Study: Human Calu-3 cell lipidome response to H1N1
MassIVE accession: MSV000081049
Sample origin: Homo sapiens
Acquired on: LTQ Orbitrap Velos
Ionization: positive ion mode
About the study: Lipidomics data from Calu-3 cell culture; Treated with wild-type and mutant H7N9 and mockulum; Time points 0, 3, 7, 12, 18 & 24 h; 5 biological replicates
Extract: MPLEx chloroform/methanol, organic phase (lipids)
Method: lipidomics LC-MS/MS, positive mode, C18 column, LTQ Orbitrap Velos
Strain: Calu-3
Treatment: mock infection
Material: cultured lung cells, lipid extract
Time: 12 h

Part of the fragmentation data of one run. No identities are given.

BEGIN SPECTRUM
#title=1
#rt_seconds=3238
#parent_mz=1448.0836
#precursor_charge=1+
                    No.                      mz    relative abundance %
                      1                 690.569                      81
                      2                 691.179                       2
                      3                 704.675                      12
                      4                 758.018                       3
                      5                 758.632                     100
                      6                 759.611                       2
                      7                 772.599                      17
                      8                 775.751                       2
                      9                 873.698                       4
                     10                 941.587                       9
                     11                1389.104                       5
END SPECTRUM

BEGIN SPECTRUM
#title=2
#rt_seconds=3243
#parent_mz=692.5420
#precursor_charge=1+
                    No.                      mz    relative abundance %
                      1                 166.099                       5
                      2                 184.120                     100
                      3                 185.050                      35
                      4                 221.183                      12
                      5                 252.307                      47
                      6                 327.408                       9
                      7                 352.293                       7
                      8                 373.126                      15
                      9                 406.385                       8
                     10                 478.447                       7
                     11                 480.405                      11
                     12                 511.576                      10
                     13                 555.209                       7
                     14                 649.441                      40
                     15                 674.744                      16
END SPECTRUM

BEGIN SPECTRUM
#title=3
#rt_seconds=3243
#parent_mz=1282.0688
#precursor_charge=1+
                    No.                      mz    relative abundance %
                      1                 573.128                      32
                      2                 601.116                      64
                      3                 673.064                       4
                      4                 701.231                       7
                      5                 773.173                      11
                      6                 786.635                       3
                      7                 801.072                      93
                      8                 806.641                       2
                      9                1263.524                      18
                     10                1265.016                     100
                     11                1265.819                       2
END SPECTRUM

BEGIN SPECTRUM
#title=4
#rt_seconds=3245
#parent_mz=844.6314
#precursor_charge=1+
                    No.                      mz    relative abundance %
                      1                 184.081                     100
                      2                 185.004                      31
                      3                 309.368                       7
                      4                 473.168                      11
                      5                 478.374                       6
                      6                 635.872                      12
                      7                 637.600                       8
                      8                 659.649                      21
                      9                 677.600                       6
                     10                 746.538                      12
                     11                 757.476                      33
                     12                 784.598                       6
                     13                 785.697                      24
                     14                 786.617                       8
                     15                 788.614                      11
                     16                 815.286                       6
                     17                 826.762                      24
                     18                 827.696                       7
END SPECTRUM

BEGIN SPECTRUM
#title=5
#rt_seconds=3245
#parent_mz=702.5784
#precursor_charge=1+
                    No.                      mz    relative abundance %
                      1                 184.070                     100
                      2                 256.260                       7
                      3                 266.280                       6
                      4                 284.290                      13
                      5                 302.301                       7
                      6                 339.283                       3
                      7                 504.504                       3
                      8                 522.516                      53
END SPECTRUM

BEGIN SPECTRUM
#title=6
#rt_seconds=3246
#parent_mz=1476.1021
                    No.                      mz    relative abundance %
                      1                 690.585                      64
                      2                 691.603                      64
                      3                 692.608                      13
                      4                 704.601                       9
                      5                 705.685                       9
                      6                 716.699                       8
                      7                 717.690                       8
                      8                 758.587                       5
                      9                 759.620                       6
                     10                 784.668                      77
                     11                 785.650                     100
                     12                 786.610                      18
                     13                 798.633                       9
                     14                 799.670                      15
                     15                 967.672                       5
                     16                 968.704                       9
                     17                1416.171                       8
                     18                1417.129                       4
END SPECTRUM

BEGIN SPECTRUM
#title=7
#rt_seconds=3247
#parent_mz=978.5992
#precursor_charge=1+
                    No.                      mz    relative abundance %
                      1                 309.811                      13
                      2                 353.237                      17
                      3                 386.010                       8
                      4                 438.289                      10
                      5                 457.228                       5
                      6                 472.397                       5
                      7                 546.595                      14
                      8                 634.585                       9
                      9                 680.647                       7
                     10                 688.601                      13
                     11                 714.604                      12
                     12                 721.641                       6
                     13                 737.642                      11
                     14                 784.731                     100
                     15                 805.768                       5
                     16                 919.505                      13
                     17                 921.945                      10
                     18                 960.588                      15
END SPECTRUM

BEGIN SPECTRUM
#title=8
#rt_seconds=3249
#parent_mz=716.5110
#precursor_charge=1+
                    No.                      mz    relative abundance %
                      1                 184.081                     100
                      2                 185.153                       8
                      3                 377.661                      10
                      4                 434.458                      10
                      5                 504.257                      26
                      6                 505.292                       3
                      7                 575.638                      59
                      8                 619.917                       7
END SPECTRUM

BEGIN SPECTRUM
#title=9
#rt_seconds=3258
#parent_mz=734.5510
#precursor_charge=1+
                    No.                      mz    relative abundance %
                      1                 183.973                     100
                      2                 185.089                      21
                      3                 443.373                       5
                      4                 481.210                       5
                      5                 609.407                       7
                      6                 610.591                       6
                      7                 652.803                       4
                      8                 679.352                       6
                      9                 719.627                      13
                     10                 728.774                       6
END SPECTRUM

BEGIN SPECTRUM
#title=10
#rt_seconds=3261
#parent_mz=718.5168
                    No.                      mz    relative abundance %
                      1                 184.045                     100
                      2                 267.036                       7
                      3                 278.334                      14
                      4                 297.142                       8
                      5                 577.526                      21
                      6                 664.110                      31
                      7                 689.220                      22
                      8                 701.233                      17
END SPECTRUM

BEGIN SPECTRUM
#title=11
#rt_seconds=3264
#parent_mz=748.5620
                    No.                      mz    relative abundance %
                      1                 184.088                     100
                      2                 185.102                      10
                      3                 290.166                      10
                      4                 359.379                       7
                      5                 390.400                       8
                      6                 478.292                       3
                      7                 624.491                      64
                      8                 688.716                       4
                      9                 730.837                      10
END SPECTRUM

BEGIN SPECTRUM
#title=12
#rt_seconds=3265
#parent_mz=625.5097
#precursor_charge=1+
                    No.                      mz    relative abundance %
                      1                  91.053                      44
                      2                  93.069                      38
                      3                  95.084                      71
                      4                  97.100                      26
                      5                 105.068                      37
                      6                 107.084                      29
                      7                 109.100                      41
                      8                 117.068                      18
                      9                 119.084                      52
                     10                 121.099                      50
                     11                 131.084                      19
                     12                 133.099                      34
                     13                 135.115                      39
                     14                 149.130                      19
                     15                 203.176                      29
                     16                 265.249                      18
                     17                 339.285                     100
                     18                 625.510                      24
END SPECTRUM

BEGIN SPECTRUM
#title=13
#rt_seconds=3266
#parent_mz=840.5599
                    No.                      mz    relative abundance %
                      1                 183.876                      31
                      2                 279.213                      34
                      3                 562.440                      33
                      4                 655.538                     100
                      5                 657.699                      84
                      6                 700.295                      59
                      7                 766.730                      81
                      8                 784.443                      60
END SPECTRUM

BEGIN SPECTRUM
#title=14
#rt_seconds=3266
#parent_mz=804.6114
                    No.                      mz    relative abundance %
                      1                 387.459                      12
                      2                 457.418                       7
                      3                 526.401                      10
                      4                 597.614                      18
                      5                 621.569                       8
                      6                 706.785                       7
                      7                 745.661                     100
                      8                 761.650                      68
                      9                 788.083                      10
END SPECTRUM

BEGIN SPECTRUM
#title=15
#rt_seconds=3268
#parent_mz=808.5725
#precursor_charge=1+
                    No.                      mz    relative abundance %
                      1                 184.035                     100
                      2                 264.263                       2
                      3                 347.284                       2
                      4                 522.614                       3
                      5                 617.145                       3
                      6                 624.524                       3
                      7                 625.638                      15
                      8                 628.659                      23
                      9                 630.858                       6
                     10                 646.742                      17
                     11                 748.695                      13
                     12                 749.505                      49
                     13                 750.393                       4
END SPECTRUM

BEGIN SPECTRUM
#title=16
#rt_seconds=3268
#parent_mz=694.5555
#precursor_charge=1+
                    No.                      mz    relative abundance %
                      1                 124.998                       3
                      2                 184.071                     100
                      3                 185.074                      26
                      4                 186.075                      12
END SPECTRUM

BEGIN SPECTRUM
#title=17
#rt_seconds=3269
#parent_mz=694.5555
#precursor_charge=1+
                    No.                      mz    relative abundance %
                      1                 183.962                     100
                      2                 185.060                      33
                      3                 186.048                      14
END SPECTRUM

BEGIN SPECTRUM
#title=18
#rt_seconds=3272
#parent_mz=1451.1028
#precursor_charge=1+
                    No.                      mz    relative abundance %
                      1                 690.668                       3
                      2                 691.807                       7
                      3                 692.658                     100
                      4                 693.615                      40
                      5                 704.628                       2
                      6                 706.631                      10
                      7                 707.703                       4
                      8                 758.662                      77
                      9                 759.635                      37
                     10                 760.680                       4
                     11                 772.651                      16
                     12                 773.623                       7
                     13                 875.820                       3
                     14                 941.687                      10
                     15                 942.756                       6
                     16                1391.085                       3
                     17                1392.190                       4
END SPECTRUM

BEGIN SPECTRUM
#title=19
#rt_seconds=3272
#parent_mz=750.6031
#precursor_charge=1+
                    No.                      mz    relative abundance %
                      1                 124.998                       4
                      2                 184.070                     100
                      3                 185.074                      31
                      4                 186.075                      31
                      5                 187.078                       6
END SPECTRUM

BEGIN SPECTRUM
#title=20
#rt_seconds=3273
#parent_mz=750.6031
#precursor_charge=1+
                    No.                      mz    relative abundance %
                      1                 184.077                     100
                      2                 185.092                      13
                      3                 186.943                      12
                      4                 462.694                      16
                      5                 468.460                       9
                      6                 510.113                       5
                      7                 609.484                      29
                      8                 626.954                      14
                      9                 718.311                      17
                     10                 749.007                      21
END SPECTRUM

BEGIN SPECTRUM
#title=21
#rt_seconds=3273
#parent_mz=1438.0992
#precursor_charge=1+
                    No.                      mz    relative abundance %
                      1                 690.570                       8
                      2                 691.670                      12
                      3                 692.591                     100
                      4                 693.559                       3
                      5                 706.622                      12
                      6                 746.570                      78
                      7                 747.605                      13
                      8                 748.631                       3
                      9                 760.612                      17
                     10                 875.746                       4
                     11                 929.647                      11
                     12                1379.125                       5
END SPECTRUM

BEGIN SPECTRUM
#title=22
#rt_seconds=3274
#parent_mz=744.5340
                    No.                      mz    relative abundance %
                      1                 184.071                     100
                      2                 185.074                      12
                      3                 186.075                       3
                      4                 602.514                       3
                      5                 603.517                      18
END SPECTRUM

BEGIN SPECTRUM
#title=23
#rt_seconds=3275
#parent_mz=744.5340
                    No.                      mz    relative abundance %
                      1                 184.041                      33
                      2                 185.071                       5
                      3                 601.621                       6
                      4                 602.645                      17
                      5                 603.612                     100
END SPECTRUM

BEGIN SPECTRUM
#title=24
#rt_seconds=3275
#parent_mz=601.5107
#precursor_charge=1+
                    No.                      mz    relative abundance %
                      1                  93.069                      25
                      2                  95.084                      95
                      3                  97.100                      31
                      4                 107.084                      23
                      5                 109.100                      61
                      6                 111.115                      14
                      7                 121.100                      45
                      8                 123.115                      36
                      9                 133.099                      15
                     10                 135.115                      41
                     11                 137.131                      17
                     12                 149.130                      23
                     13                 161.130                      11
                     14                 163.146                      14
                     15                 247.239                      12
                     16                 263.233                      22
                     17                 265.249                      29
                     18                 601.511                     100
END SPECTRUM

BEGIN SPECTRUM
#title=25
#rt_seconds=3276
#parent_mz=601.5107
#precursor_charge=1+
                    No.                      mz    relative abundance %
                      1                 135.043                      18
                      2                 149.132                      10
                      3                 163.057                      18
                      4                 175.177                      13
                      5                 177.134                      12
                      6                 245.215                      24
                      7                 247.254                      19
                      8                 263.178                      66
                      9                 264.235                      20
                     10                 265.228                     100
                     11                 266.277                      18
                     12                 319.217                      86
                     13                 320.266                      13
                     14                 321.303                      31
                     15                 322.336                      10
                     16                 527.518                      20
                     17                 528.514                      22
                     18                 545.583                      12
END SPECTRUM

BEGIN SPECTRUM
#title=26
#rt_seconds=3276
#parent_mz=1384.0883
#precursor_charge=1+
                    No.                      mz    relative abundance %
                      1                 690.616                       4
                      2                 691.846                       8
                      3                 692.626                     100
                      4                 693.597                      10
                      5                 694.701                       2
                      6                 706.631                      16
                      7                 875.700                       9
                      8                1325.212                       2
END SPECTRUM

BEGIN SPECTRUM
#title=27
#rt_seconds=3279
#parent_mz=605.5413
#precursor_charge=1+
                    No.                      mz    relative abundance %
                      1                  93.069                      14
                      2                  95.084                     100
                      3                  97.100                      52
                      4                 107.084                      14
                      5                 109.100                      74
                      6                 111.115                      28
                      7                 121.099                      40
                      8                 123.115                      32
                      9                 135.115                      38
                     10                 137.131                      15
                     11                 149.130                      19
                     12                 151.146                       8
                     13                 163.146                       7
                     14                 165.161                       8
                     15                 247.238                      14
                     16                 265.249                      29
                     17                 267.264                      10
                     18                 605.541                      93
END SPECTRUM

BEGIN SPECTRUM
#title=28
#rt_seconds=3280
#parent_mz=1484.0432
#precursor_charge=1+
                    No.                      mz    relative abundance %
                      1                 601.536                     100
                      2                 692.628                      33
                      3                 693.602                      30
                      4                 694.666                       5
                      5                 706.685                       4
                      6                 707.697                       3
                      7                 716.724                       3
                      8                 742.536                      73
                      9                 767.716                       3
                     10                 768.712                       3
                     11                 790.596                      21
                     12                 791.653                      28
                     13                 792.622                      14
                     14                 804.695                       3
                     15                 805.653                       7
                     16                 806.719                       2
                     17                 973.695                       3
                     18                 974.779                       4
END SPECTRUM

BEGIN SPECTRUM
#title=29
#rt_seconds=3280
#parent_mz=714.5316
                    No.                      mz    relative abundance %
                      1                 146.980                     100
                      2                 184.070                      45
                      3                 211.202                       4
                      4                 509.485                      82
                      5                 531.466                      24
                      6                 655.457                      91
                      7                 714.530                       7
END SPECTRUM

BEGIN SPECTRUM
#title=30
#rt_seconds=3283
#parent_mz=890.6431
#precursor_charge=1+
                    No.                      mz    relative abundance %
                      1                 548.716                      23
                      2                 566.658                       6
                      3                 601.998                       3
                      4                 705.757                       4
                      5                 707.727                       4
                      6                 710.647                       2
                      7                 728.664                       2
                      8                 732.609                       2
                      9                 808.719                       4
                     10                 831.488                      23
                     11                 835.620                       8
                     12                 854.905                       2
                     13                 855.924                       2
                     14                 872.857                     100
                     15                 873.977                       3
END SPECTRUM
